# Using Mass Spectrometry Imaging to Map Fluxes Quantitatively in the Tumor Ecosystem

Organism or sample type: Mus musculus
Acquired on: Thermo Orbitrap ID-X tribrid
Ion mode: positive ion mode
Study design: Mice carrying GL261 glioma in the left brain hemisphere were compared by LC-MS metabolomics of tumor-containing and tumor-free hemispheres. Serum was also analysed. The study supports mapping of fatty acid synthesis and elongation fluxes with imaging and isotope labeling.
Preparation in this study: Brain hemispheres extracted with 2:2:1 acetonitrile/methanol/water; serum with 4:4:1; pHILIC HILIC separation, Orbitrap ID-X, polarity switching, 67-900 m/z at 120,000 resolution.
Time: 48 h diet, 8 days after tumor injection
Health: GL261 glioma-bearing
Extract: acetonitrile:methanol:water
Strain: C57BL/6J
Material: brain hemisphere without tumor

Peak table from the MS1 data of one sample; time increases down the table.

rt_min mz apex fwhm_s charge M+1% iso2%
4.67 206.094 7.5e3 10 - - -
4.67 499.218 7.4e3 8 - - -
4.67 142.065 6.7e3 11 - - -
4.67 130.065 6.4e3 11 - - -
4.67 266.070 6.1e3 11 - - -
4.67 273.098 6.0e3 10 - - -
4.67 203.139 5.5e3 23 - - -
4.67 249.146 5.1e3 11 - - -
4.67 409.187 4.7e3 8 - - -
4.67 271.091 4.1e3 8 - - -
4.67 199.119 3.8e3 17 - - -
4.67 193.133 3.6e3 46 - - -
4.67 283.074 3.4e3 15 - - -
4.67 348.066 3.1e3 8 - - -
4.67 291.163 2.9e3 15 - - -
4.67 194.103 2.5e3 31 - - -
4.70 455.181 1.8e4 15 1 19 -
4.70 111.055 7.7e3 21 - - -
4.70 186.076 7.3e3 19 - - -
4.70 474.893 6.1e3 19 - - -
4.70 126.055 5.7e3 21 - - -
4.70 74.096 5.6e3 15 - - -
4.70 82.048 4.8e3 15 - - -
4.70 416.185 4.8e3 11 - - -
4.70 249.061 4.1e3 8 - - -
4.70 320.295 3.8e3 38 - - -
4.70 234.073 3.6e3 34 - - -
4.70 131.048 2.8e3 19 - - -
4.70 200.128 2.7e3 21 - - -
4.70 154.123 2.6e3 29 - - -
4.73 138.091 2.0e4 27 - - -
4.73 90.091 1.1e4 17 - - -
4.73 93.045 9.6e3 23 - - -
4.73 103.075 9.4e3 8 - - -
4.73 83.060 8.9e3 17 - - -
4.73 88.076 7.7e3 8 - - -
4.73 383.150 7.6e3 11 - - -
4.73 134.081 6.7e3 8 - - -
4.73 90.055 5.3e3 23 - - -
4.73 277.147 4.5e3 12 - - -
4.73 100.112 4.4e3 31 - - -
4.73 381.143 4.0e3 8 - - -
4.73 203.183 3.5e3 33 - - -
4.73 113.071 3.3e3 42 - - -
4.73 132.065 2.3e3 11 - - -
4.76 123.055 4.7e4 34 - - -
4.76 148.097 1.3e4 8 - - -
4.76 86.060 1.2e4 19 - - -
4.76 106.053 1.1e4 29 - - -
4.76 89.060 8.2e3 46 - - -
4.76 382.146 6.7e3 13 - - -
4.76 120.066 6.7e3 10 - - -
4.76 378.133 4.5e3 8 - - -
4.76 261.121 4.3e3 23 - - -
4.76 183.101 2.5e3 19 - - -
4.79 102.128 7.3e4 79 - - -
4.79 152.057 3.3e4 13 - - -
4.79 80.049 3.1e4 51 - - -
4.79 130.159 2.0e4 27 - - -
4.79 72.080 2.0e4 12 - - -
4.79 244.079 1.3e4 29 - - -
4.79 132.102 1.1e4 17 - - -
4.79 469.938 8.1e3 33 - - -
4.79 100.076 6.7e3 17 - - -
4.79 176.971 6.6e3 12 - - -
4.79 547.915 5.6e3 13 - - -
4.79 87.044 5.1e3 12 - - -
4.79 213.073 5.1e3 17 - - -
4.79 126.066 4.5e3 33 - - -
4.79 154.061 4.0e3 23 - - -
4.79 365.128 3.8e3 13 - - -
4.79 188.128 3.8e3 12 - - -
4.79 176.092 3.7e3 48 - - -
4.79 115.069 3.4e3 27 - - -
4.79 129.066 3.3e3 21 - - -
4.79 178.107 3.1e3 12 - - -
4.79 262.128 3.1e3 15 - - -
4.79 147.080 2.6e3 25 - - -
4.79 213.092 2.4e3 14 - - -
4.83 118.085 7.0e4 8 1 17 -
4.83 457.112 3.1e4 13 1 22 -
4.83 91.028 3.0e4 25 - - -
4.83 169.082 1.3e4 10 - - -
4.83 132.056 1.1e4 21 - - -
4.83 123.080 7.4e3 27 - - -
4.83 123.100 7.3e3 8 - - -
4.83 203.102 3.5e3 10 - - -
4.83 252.106 3.5e3 23 - - -
4.83 149.023 3.5e3 36 - - -
4.83 451.927 3.4e3 29 - - -
4.83 360.155 3.3e3 17 - - -
4.86 166.072 7.1e4 14 1 21 9
4.86 168.079 4.4e4 12 - - -
4.86 130.085 2.2e4 8 - - -
4.86 84.081 1.2e4 10 - - -
4.86 166.070 1.1e4 12 - - -
4.86 160.096 8.2e3 29 - - -
4.86 262.091 5.2e3 12 - - -
4.86 243.109 5.1e3 21 - - -
4.86 416.028 3.8e3 14 - - -
